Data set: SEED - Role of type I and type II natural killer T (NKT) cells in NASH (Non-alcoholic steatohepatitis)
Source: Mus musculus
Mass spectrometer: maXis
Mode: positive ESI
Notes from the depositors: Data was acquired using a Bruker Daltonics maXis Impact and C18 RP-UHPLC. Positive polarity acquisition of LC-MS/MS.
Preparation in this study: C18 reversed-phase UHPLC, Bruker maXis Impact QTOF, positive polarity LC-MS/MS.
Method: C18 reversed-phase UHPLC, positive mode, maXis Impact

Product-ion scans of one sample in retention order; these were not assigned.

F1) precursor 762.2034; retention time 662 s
87.0461 / 100; 117.0917 / 29; 145.0888 / 24; 157.1214 / 23; 158.9667 / 16; 200.1269 / 17; 203.1288 / 53; 216.9258 / 36; 218.9212 / 23; 226.9541 / 95; 255.1627 / 16; 294.9412 / 19; 319.2122 / 16; 359.2092 / 20; 420.8847 / 17; 704.6247 / 54; 727.9772 / 24; 748.5162 / 17

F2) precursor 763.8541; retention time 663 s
87.0457 / 19; 145.0868 / 4; 175.1342 / 5; 200.1234 / 5; 203.1300 / 13; 216.9259 / 4; 226.9549 / 16; 261.1756 / 6; 319.2179 / 4; 362.9271 / 4; 417.2497 / 4; 475.2866 / 3; 704.6268 / 8; 744.8542 / 4; 745.1939 / 4; 748.5103 / 5; 748.8527 / 6; 763.8557 / 100

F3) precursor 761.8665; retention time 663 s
87.0451 / 93; 117.0919 / 21; 145.0878 / 28; 158.9666 / 32; 200.1227 / 31; 203.1304 / 56; 216.9286 / 39; 226.9535 / 100; 229.1457 / 56; 316.2076 / 20; 417.2546 / 26; 420.8936 / 26; 475.2919 / 22; 539.3633 / 27; 704.6163 / 20; 727.4775 / 22; 727.9799 / 20; 758.5192 / 21

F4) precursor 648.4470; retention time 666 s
117.0925 / 8; 158.9665 / 8; 175.1376 / 5; 215.1456 / 4; 216.9254 / 10; 218.9243 / 7; 226.9549 / 10; 320.8645 / 3; 409.2721 / 4; 447.2946 / 4; 467.3131 / 4; 621.4250 / 3; 646.4370 / 18; 646.5107 / 4; 646.9348 / 8; 648.4492 / 100

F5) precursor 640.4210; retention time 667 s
87.0438 / 10; 158.9671 / 6; 216.9256 / 19; 226.9522 / 10; 389.2546 / 5; 617.4150 / 9; 617.9299 / 6; 638.0952 / 9; 638.4505 / 5; 640.4177 / 100

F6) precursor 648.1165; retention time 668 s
87.0458 / 3; 115.0765 / 3; 117.0924 / 3; 158.9653 / 5; 215.1521 / 3; 216.9251 / 8; 226.9526 / 5; 409.2729 / 5; 438.2996 / 4; 447.2971 / 4; 475.2969 / 3; 505.3387 / 4; 525.3632 / 4; 563.3810 / 3; 621.4195 / 5; 622.4312 / 3; 632.4838 / 3; 646.4362 / 11; 646.5373 / 3; 648.1162 / 100

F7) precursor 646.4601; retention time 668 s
115.0807 / 46; 117.0940 / 100; 157.1240 / 42; 158.9639 / 35; 175.1332 / 77; 176.1373 / 36; 216.9236 / 91; 226.9524 / 70; 291.2188 / 34; 331.2166 / 35; 351.2266 / 33; 389.2573 / 35; 409.7788 / 40; 447.3060 / 79; 467.3057 / 33; 496.3455 / 39; 505.3388 / 83; 563.3868 / 53; 621.4239 / 31; 622.4327 / 37; 643.4465 / 36

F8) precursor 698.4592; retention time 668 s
87.0453 / 7; 90.9789 / 8; 131.0358 / 5; 158.9659 / 36; 226.9114 / 6; 226.9523 / 55; 675.9684 / 7; 696.4813 / 8; 698.4600 / 100

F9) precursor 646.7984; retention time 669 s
87.0448 / 75; 90.9766 / 35; 117.0934 / 75; 157.1255 / 41; 158.9657 / 56; 175.1387 / 41; 186.1280 / 32; 216.9227 / 46; 218.9205 / 33; 226.9529 / 32; 255.1632 / 32; 371.2433 / 44; 380.2527 / 44; 389.2581 / 100; 409.2749 / 36; 438.2978 / 81; 447.2955 / 60; 467.8151 / 38; 468.3110 / 31; 505.3383 / 38; 563.3835 / 64; 621.4211 / 45

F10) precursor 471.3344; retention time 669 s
90.9774 / 6; 471.3341 / 100

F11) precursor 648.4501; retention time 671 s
87.0459 / 5; 117.0925 / 4; 175.1357 / 2; 216.9270 / 2; 226.9539 / 2; 371.2433 / 3; 380.2496 / 5; 389.2572 / 3; 409.2697 / 2; 438.2944 / 2; 447.2992 / 4; 467.3249 / 3; 496.3438 / 3; 505.3377 / 3; 563.3737 / 2; 564.3875 / 2; 621.4234 / 5; 632.0878 / 2; 645.4528 / 2; 646.4393 / 10; 646.9301 / 3; 648.4496 / 100

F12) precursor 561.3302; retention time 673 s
90.9768 / 14; 158.9650 / 17; 184.8956 / 4; 226.9535 / 10; 282.2809 / 5; 309.2832 / 5; 515.3210 / 12; 558.3511 / 4; 559.3864 / 100; 559.5222 / 58; 561.3337 / 89

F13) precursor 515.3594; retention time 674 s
158.9663 / 12; 184.8894 / 4; 226.9584 / 5; 469.3109 / 4; 513.3109 / 4; 513.4170 / 6; 515.3589 / 100

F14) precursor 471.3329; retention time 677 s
469.3137 / 4; 471.3358 / 100

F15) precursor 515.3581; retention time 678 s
80.9492 / 5; 158.9674 / 13; 226.9605 / 5; 469.3186 / 5; 512.5198 / 6; 513.4164 / 5; 515.3598 / 100

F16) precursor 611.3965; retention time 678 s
87.0453 / 16; 90.9777 / 5; 158.9671 / 9; 200.9536 / 8; 216.9238 / 6; 226.9581 / 4; 243.9471 / 5; 588.3905 / 5; 611.4008 / 100

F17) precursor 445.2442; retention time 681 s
107.9686 / 6; 158.9640 / 4; 399.2375 / 22; 443.2262 / 5; 443.3012 / 9; 443.3337 / 14; 445.2450 / 100

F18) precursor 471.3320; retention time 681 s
469.3593 / 5; 471.3333 / 100

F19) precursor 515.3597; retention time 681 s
90.9776 / 8; 107.9706 / 5; 158.9650 / 12; 175.9583 / 4; 184.8922 / 6; 226.9469 / 5; 512.5269 / 5; 513.4146 / 5; 515.3598 / 100

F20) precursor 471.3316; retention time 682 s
469.3213 / 4; 469.3781 / 5; 471.3334 / 100

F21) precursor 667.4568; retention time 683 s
87.0459 / 19; 90.9771 / 7; 117.0924 / 6; 158.9663 / 25; 175.1345 / 5; 226.9526 / 54; 261.1740 / 4; 362.9274 / 9; 409.2788 / 7; 417.2462 / 5; 429.2903 / 4; 447.2984 / 6; 467.3153 / 5; 646.4286 / 7; 648.1125 / 5; 648.4533 / 7; 651.7792 / 6; 667.4547 / 100

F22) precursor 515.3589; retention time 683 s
107.9669 / 5; 158.9669 / 12; 226.9507 / 8; 513.3477 / 7; 515.3578 / 100

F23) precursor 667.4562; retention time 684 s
81.0323 / 3; 87.0448 / 11; 90.9786 / 3; 117.0899 / 4; 158.9657 / 18; 175.1351 / 3; 226.9538 / 33; 227.9565 / 3; 319.2130 / 2; 341.1964 / 2; 409.2703 / 2; 438.2957 / 2; 447.2908 / 3; 525.3564 / 3; 563.3898 / 2; 646.4340 / 3; 648.1097 / 2; 648.4538 / 2; 651.4370 / 3; 651.7765 / 2; 652.1110 / 2; 667.4561 / 100

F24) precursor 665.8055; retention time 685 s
87.0449 / 41; 90.9777 / 20; 99.0815 / 8; 115.0775 / 8; 117.0921 / 16; 158.9663 / 49; 175.1340 / 13; 186.1264 / 9; 203.1294 / 13; 226.9525 / 100; 233.1751 / 10; 294.9373 / 8; 351.2300 / 12; 371.2397 / 8; 380.2456 / 10; 438.2911 / 7; 447.2938 / 10; 467.3156 / 13; 563.3759 / 8; 651.4384 / 17; 651.7689 / 8; 663.4416 / 12

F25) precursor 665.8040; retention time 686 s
87.0448 / 60; 90.9769 / 16; 117.0912 / 20; 145.0893 / 12; 158.9653 / 46; 175.1366 / 17; 200.1255 / 16; 226.9532 / 100; 294.9422 / 14; 389.2627 / 10; 438.2959 / 11; 438.7954 / 10; 447.2952 / 10; 467.8144 / 8; 496.3404 / 11; 525.3492 / 9; 563.3783 / 14; 621.4241 / 9; 651.4470 / 12; 651.7791 / 11; 663.4387 / 11

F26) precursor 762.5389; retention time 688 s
87.0460 / 19; 117.0938 / 12; 158.9668 / 21; 175.1341 / 10; 203.1296 / 14; 216.9229 / 24; 226.9524 / 100; 233.1759 / 14; 380.2496 / 17; 409.2688 / 23; 420.8845 / 12; 438.2960 / 15; 447.2958 / 13; 467.3181 / 13; 467.8187 / 14; 496.3345 / 12; 496.8335 / 11; 505.3339 / 14; 554.8815 / 10; 727.9901 / 12; 739.4994 / 11; 759.5166 / 12

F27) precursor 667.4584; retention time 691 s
87.0447 / 3; 117.0894 / 3; 158.9643 / 6; 186.1282 / 2; 226.9533 / 16; 313.2007 / 2; 331.2128 / 2; 380.2486 / 4; 380.7516 / 2; 389.2503 / 3; 409.2740 / 3; 409.7745 / 2; 438.2918 / 4; 438.7961 / 2; 447.2927 / 3; 467.3130 / 3; 496.3311 / 2; 496.8383 / 2; 505.3368 / 3; 563.3858 / 3; 621.4233 / 4; 667.4595 / 100

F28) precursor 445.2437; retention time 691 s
90.9773 / 8; 158.9659 / 18; 341.1990 / 9; 399.2373 / 27; 400.2472 / 6; 443.2652 / 5; 443.3011 / 13; 443.3398 / 13; 445.2451 / 100

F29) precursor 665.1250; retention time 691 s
87.0454 / 33; 90.9767 / 13; 117.0922 / 17; 158.9646 / 56; 175.1333 / 17; 186.1252 / 13; 203.1276 / 13; 226.9534 / 100; 233.1774 / 14; 313.1988 / 13; 380.2483 / 27; 389.2538 / 34; 409.2720 / 27; 438.2889 / 30; 467.3141 / 22; 495.2683 / 25; 496.3399 / 21; 505.3363 / 33; 563.3740 / 20; 607.4006 / 15; 621.4208 / 34; 663.4479 / 19

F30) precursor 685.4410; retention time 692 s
133.0873 / 2; 158.9642 / 2; 216.9251 / 4; 226.9539 / 8; 497.2736 / 2; 665.4603 / 2; 667.1085 / 2; 667.4621 / 3; 667.7916 / 3; 668.1275 / 2; 682.4590 / 2; 682.7104 / 2; 683.4503 / 3; 685.4420 / 100

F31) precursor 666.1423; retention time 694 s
87.0449 / 15; 90.9775 / 11; 117.0928 / 17; 158.9639 / 31; 226.9535 / 100; 233.1777 / 11; 313.1988 / 18; 380.2522 / 21; 389.2538 / 12; 409.2713 / 14; 438.2916 / 20; 438.7968 / 10; 447.2982 / 15; 467.3113 / 18; 496.3336 / 13; 496.8378 / 13; 505.3369 / 18; 551.3318 / 10; 563.3785 / 15; 621.4174 / 22; 663.4484 / 10; 664.5711 / 11

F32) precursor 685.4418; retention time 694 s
87.0439 / 6; 158.9641 / 9; 216.9223 / 15; 226.9505 / 17; 243.9426 / 7; 667.4653 / 14; 667.7852 / 8; 668.1282 / 5; 671.1207 / 6; 683.4465 / 12; 685.4417 / 100

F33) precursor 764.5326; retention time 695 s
87.0445 / 4; 158.9652 / 14; 216.9253 / 4; 218.9240 / 4; 226.9534 / 38; 273.1845 / 4; 371.2497 / 4; 380.2521 / 4; 389.2494 / 5; 409.2709 / 6; 438.2895 / 5; 467.3062 / 6; 467.8119 / 5; 496.3340 / 4; 496.8400 / 5; 679.4658 / 6; 728.4910 / 4; 737.5062 / 6; 739.4903 / 5; 762.5204 / 12; 763.0179 / 13; 764.5362 / 100

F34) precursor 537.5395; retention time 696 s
281.2974 / 14; 282.2816 / 100; 283.2849 / 18; 299.3080 / 24

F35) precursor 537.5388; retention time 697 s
281.2969 / 14; 282.2811 / 100; 283.2849 / 18; 299.3083 / 24; 300.3098 / 5

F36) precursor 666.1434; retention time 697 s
87.0457 / 14; 90.9762 / 12; 117.0918 / 12; 158.9658 / 35; 186.1241 / 9; 215.1475 / 9; 226.9523 / 100; 331.2159 / 9; 342.2236 / 9; 351.2349 / 8; 362.9324 / 8; 380.2526 / 8; 389.2560 / 11; 409.2690 / 19; 438.2913 / 12; 447.2885 / 9; 467.3109 / 15; 496.3360 / 16; 505.3355 / 12; 525.3519 / 12; 563.3806 / 17; 621.4202 / 18

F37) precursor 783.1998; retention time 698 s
87.0449 / 18; 158.9644 / 4; 175.1373 / 4; 200.1238 / 7; 203.1259 / 6; 204.1342 / 4; 216.9277 / 5; 226.9561 / 10; 229.1449 / 5; 319.2163 / 4; 417.2503 / 4; 457.2823 / 4; 763.5139 / 4; 764.2055 / 5; 764.5391 / 6; 764.8600 / 5; 768.1947 / 5; 779.5399 / 10; 779.8798 / 5; 780.2090 / 5; 780.5186 / 5; 783.1957 / 100

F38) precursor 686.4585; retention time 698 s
87.0439 / 15; 90.9764 / 3; 157.1208 / 3; 158.9664 / 7; 203.1285 / 5; 216.9217 / 2; 226.9546 / 6; 229.1407 / 2; 243.9436 / 3; 261.1727 / 3; 341.1965 / 2; 475.2923 / 2; 510.3271 / 2; 539.3572 / 2; 667.4608 / 5; 667.7957 / 5; 668.1193 / 2; 671.1178 / 4; 671.4583 / 3; 683.4583 / 4; 684.4547 / 4; 686.4578 / 100

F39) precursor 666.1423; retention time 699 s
87.0449 / 13; 90.9762 / 17; 158.9665 / 46; 175.1331 / 8; 200.1224 / 8; 226.9525 / 100; 313.2047 / 7; 351.2270 / 7; 389.2538 / 9; 409.2748 / 13; 409.7736 / 7; 438.2916 / 12; 439.2970 / 6; 447.2937 / 18; 467.3116 / 13; 467.8132 / 7; 496.3363 / 12; 505.3334 / 11; 554.3769 / 7; 563.3818 / 15; 621.4250 / 14; 664.5662 / 11

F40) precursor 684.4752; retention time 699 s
81.0320 / 19; 87.0443 / 100; 90.9784 / 19; 117.0934 / 27; 145.0884 / 30; 158.9671 / 32; 177.1208 / 19; 200.1188 / 34; 203.1318 / 37; 216.9215 / 32; 226.9537 / 56; 243.9454 / 23; 258.1628 / 18; 261.1693 / 19; 359.2148 / 23; 559.5218 / 20; 626.4170 / 19; 670.7814 / 19; 671.1089 / 22; 682.4514 / 20

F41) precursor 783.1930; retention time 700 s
87.0449 / 16; 117.0905 / 3; 158.9669 / 4; 203.1275 / 7; 216.9244 / 5; 226.9541 / 10; 229.1454 / 4; 319.2159 / 3; 349.2738 / 3; 598.4061 / 3; 707.4493 / 3; 763.5137 / 5; 764.1924 / 6; 764.5299 / 11; 764.8746 / 4; 767.5257 / 4; 767.8565 / 3; 779.5138 / 9; 779.8729 / 7; 780.2845 / 3; 780.5340 / 4; 783.1967 / 100

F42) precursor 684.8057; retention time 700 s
81.0330 / 22; 87.0448 / 100; 117.0927 / 28; 158.9615 / 18; 175.1328 / 15; 203.1306 / 46; 215.1465 / 23; 216.9265 / 21; 226.9547 / 43; 229.1470 / 19; 233.1773 / 17; 261.1735 / 36; 389.2481 / 19; 417.2458 / 22; 475.2928 / 21; 533.3335 / 25; 649.4198 / 16; 670.7917 / 29; 671.4639 / 17

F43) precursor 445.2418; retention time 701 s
90.9776 / 12; 107.9680 / 8; 399.2378 / 26; 400.2402 / 7; 443.3021 / 15; 443.3349 / 16; 445.2447 / 100

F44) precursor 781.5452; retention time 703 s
87.0461 / 100; 117.0935 / 25; 145.0854 / 36; 200.1209 / 56; 203.1292 / 67; 226.9542 / 72; 229.1469 / 43; 287.1872 / 25; 359.2116 / 22; 385.2379 / 32; 394.7473 / 22; 399.2378 / 45; 417.2514 / 27; 452.2878 / 21; 475.2844 / 40; 533.3337 / 29; 763.5093 / 23; 767.5348 / 25; 767.8653 / 46; 778.5005 / 42; 779.5266 / 94; 779.8723 / 39

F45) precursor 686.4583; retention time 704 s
81.0318 / 2; 87.0450 / 10; 117.0916 / 2; 158.9661 / 2; 200.1225 / 2; 203.1296 / 3; 216.9223 / 2; 226.9531 / 5; 261.1750 / 2; 341.1915 / 2; 394.2502 / 2; 409.2697 / 2; 409.7706 / 2; 417.2457 / 2; 438.2882 / 2; 475.2874 / 3; 670.7855 / 4; 671.1261 / 3; 671.4600 / 3; 683.4570 / 3; 683.9503 / 2; 686.4584 / 100

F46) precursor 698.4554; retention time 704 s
87.0441 / 9; 90.9776 / 17; 158.9647 / 36; 226.9515 / 76; 309.2775 / 8; 362.9323 / 9; 695.4614 / 22; 695.8079 / 21; 696.1403 / 28; 696.4617 / 16; 698.4572 / 100

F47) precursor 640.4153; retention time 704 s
87.0443 / 12; 158.9633 / 5; 226.9559 / 13; 283.2643 / 5; 311.2930 / 6; 617.4160 / 5; 640.4123 / 100

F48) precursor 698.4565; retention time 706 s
87.0436 / 10; 90.9782 / 10; 117.0946 / 5; 158.9653 / 24; 226.9520 / 78; 294.9421 / 9; 309.2852 / 5; 676.4524 / 5; 695.4655 / 30; 695.8004 / 28; 696.1413 / 24; 696.4764 / 14; 696.8136 / 5; 698.4547 / 100

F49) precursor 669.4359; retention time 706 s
87.0448 / 7; 90.9768 / 12; 158.9654 / 40; 226.9525 / 100; 283.2610 / 6; 362.9319 / 7; 417.2528 / 5; 646.4137 / 5; 646.9379 / 6; 647.4329 / 6; 666.4285 / 6; 666.7723 / 15; 667.1099 / 31; 667.3992 / 12; 667.4609 / 67; 667.7923 / 31; 669.4335 / 95

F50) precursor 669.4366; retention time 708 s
87.0448 / 9; 90.9764 / 11; 158.9651 / 27; 226.9532 / 71; 311.2927 / 5; 362.9337 / 5; 646.4324 / 6; 646.9308 / 7; 651.4520 / 4; 666.7706 / 20; 667.1066 / 29; 667.4522 / 29; 667.7897 / 14; 669.4346 / 100

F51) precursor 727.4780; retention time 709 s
87.0461 / 16; 158.9666 / 8; 216.9238 / 14; 226.9520 / 19; 320.8672 / 7; 685.4440 / 7; 686.4423 / 9; 686.8121 / 8; 687.4717 / 7; 705.8049 / 9; 724.8218 / 23; 725.1552 / 34; 725.4855 / 22; 725.8259 / 12; 727.4799 / 100

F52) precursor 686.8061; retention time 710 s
87.0439 / 2; 117.0913 / 4; 157.1237 / 2; 175.1355 / 2; 186.1258 / 3; 226.9525 / 2; 342.2176 / 2; 351.2288 / 2; 380.2482 / 2; 389.2500 / 3; 409.2727 / 4; 438.2908 / 3; 438.7924 / 3; 447.2917 / 3; 467.3099 / 3; 467.8154 / 2; 505.3330 / 5; 563.3875 / 2; 621.4202 / 4; 679.4644 / 3; 683.4494 / 3; 686.8051 / 100

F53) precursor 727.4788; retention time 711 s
87.0441 / 14; 158.9650 / 13; 216.9239 / 13; 226.9518 / 17; 309.2830 / 5; 352.8927 / 6; 685.4380 / 6; 705.4730 / 7; 710.1486 / 5; 724.8098 / 29; 725.1524 / 39; 725.4958 / 10; 725.8315 / 9; 727.4732 / 100

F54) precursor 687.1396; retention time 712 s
117.0919 / 2; 158.9651 / 2; 175.1321 / 2; 226.9511 / 3; 351.2274 / 2; 380.2481 / 3; 389.2547 / 3; 409.2744 / 3; 409.7671 / 3; 438.2912 / 5; 438.7950 / 2; 447.2943 / 4; 467.3099 / 4; 467.8162 / 2; 496.3330 / 2; 505.3377 / 3; 525.3557 / 2; 563.3777 / 2; 621.4200 / 4; 679.4708 / 3; 685.4503 / 3; 687.1405 / 100

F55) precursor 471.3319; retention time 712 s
471.2301 / 4; 471.3313 / 100

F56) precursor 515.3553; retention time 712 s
90.9782 / 6; 107.9665 / 6; 158.9637 / 12; 177.0162 / 4; 184.8892 / 4; 226.9512 / 9; 311.1324 / 4; 469.3173 / 5; 513.3508 / 4; 515.3549 / 100

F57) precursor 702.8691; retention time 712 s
87.0447 / 7; 90.9775 / 14; 117.0908 / 7; 158.9666 / 20; 226.9522 / 100; 227.9557 / 8; 261.1699 / 6; 294.9383 / 9; 362.9326 / 18; 430.9095 / 6; 676.4529 / 5; 690.4841 / 7; 699.4637 / 37; 699.9574 / 15; 700.4694 / 16

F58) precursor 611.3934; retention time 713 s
87.0433 / 6; 158.9647 / 10; 200.9518 / 13; 226.9546 / 10; 283.2612 / 5; 588.3906 / 6; 589.3906 / 6; 609.0691 / 5; 609.3135 / 7; 611.3945 / 100

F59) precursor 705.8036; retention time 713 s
87.0439 / 10; 158.9643 / 13; 200.1262 / 6; 203.1256 / 5; 226.9520 / 53; 227.9587 / 3; 294.9395 / 5; 341.1952 / 3; 362.9291 / 8; 399.2376 / 3; 430.9191 / 3; 669.4376 / 5; 685.4573 / 3; 686.4551 / 4; 686.8036 / 15; 687.1398 / 19; 687.4703 / 8; 687.8040 / 5; 690.7968 / 3; 691.1415 / 4; 703.4504 / 3; 705.8062 / 100

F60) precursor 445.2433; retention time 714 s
90.9775 / 10; 107.9682 / 6; 158.9647 / 7; 226.9505 / 5; 341.1958 / 5; 399.2389 / 19; 443.2983 / 7; 443.3349 / 12; 445.2427 / 100

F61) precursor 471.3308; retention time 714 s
132.9890 / 6; 309.2759 / 5; 471.3316 / 100

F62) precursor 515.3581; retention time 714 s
107.9673 / 8; 158.9648 / 13; 175.0350 / 4; 226.9496 / 7; 242.9261 / 4; 469.3114 / 6; 513.3561 / 4; 515.3563 / 100

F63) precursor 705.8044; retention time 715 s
87.0448 / 11; 90.9776 / 3; 158.9647 / 6; 200.1214 / 4; 203.1271 / 3; 226.9511 / 25; 258.1637 / 2; 261.1727 / 2; 294.9387 / 3; 362.9237 / 4; 423.2652 / 2; 430.9184 / 2; 669.4464 / 3; 669.9329 / 2; 686.8049 / 8; 687.1440 / 13; 687.4767 / 8; 690.1335 / 6; 690.4617 / 3; 702.4886 / 2; 703.4810 / 3; 705.8051 / 100
